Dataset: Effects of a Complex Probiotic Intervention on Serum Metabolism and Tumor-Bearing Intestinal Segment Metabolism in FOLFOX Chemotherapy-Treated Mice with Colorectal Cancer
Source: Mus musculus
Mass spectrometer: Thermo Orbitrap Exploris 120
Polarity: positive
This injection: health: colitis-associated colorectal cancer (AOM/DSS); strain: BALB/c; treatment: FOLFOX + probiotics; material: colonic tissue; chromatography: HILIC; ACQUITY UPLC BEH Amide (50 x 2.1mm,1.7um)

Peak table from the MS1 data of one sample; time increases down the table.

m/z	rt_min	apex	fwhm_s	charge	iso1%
284.870	4.07	2.5e5	4	-	-
300.844	4.07	2.4e5	5	-	-
426.048	4.07	2.1e5	6	-	-
261.119	4.07	2.0e5	4	-	-
133.061	4.07	1.8e5	7	-	-
102.055	4.07	1.8e5	16	-	-
159.076	4.07	1.6e5	11	-	-
129.066	4.07	1.5e5	35	-	-
70.065	4.07	1.3e5	22	-	-
249.119	4.07	1.3e5	6	-	-
397.208	4.07	1.1e5	4	-	-
101.071	4.07	9.9e4	26	-	-
120.011	4.07	9.9e4	26	-	-
166.053	4.07	9.9e4	5	-	-
316.818	4.07	9.5e4	4	-	-
411.745	4.07	9.1e4	4	-	-
414.246	4.07	8.6e4	5	-	-
278.160	4.07	8.4e4	4	-	-
274.103	4.07	8.1e4	6	-	-
199.969	4.07	7.1e4	3	-	-
150.112	4.08	1.0e6	25	1	7
203.102	4.08	5.2e5	4	-	-
180.894	4.08	5.1e5	7	-	-
221.113	4.08	3.4e5	4	-	-
335.074	4.08	2.7e5	4	-	-
292.114	4.08	2.2e5	4	-	-
196.868	4.08	1.9e5	10	-	-
163.050	4.08	1.6e5	61	-	-
357.056	4.08	1.5e5	3	-	-
165.066	4.08	1.3e5	87	-	-
468.020	4.08	8.9e4	5	-	-
185.092	4.08	8.5e4	8	-	-
265.956	4.08	6.9e4	21	-	-
260.172	4.10	8.4e5	10	1	11
247.129	4.10	3.0e5	3	-	-
370.052	4.10	2.9e5	7	-	-
330.073	4.10	1.7e5	30	-	-
332.131	4.10	7.7e4	4	-	-
285.119	4.11	2.6e5	13	-	-
128.953	4.11	1.9e5	26	-	-
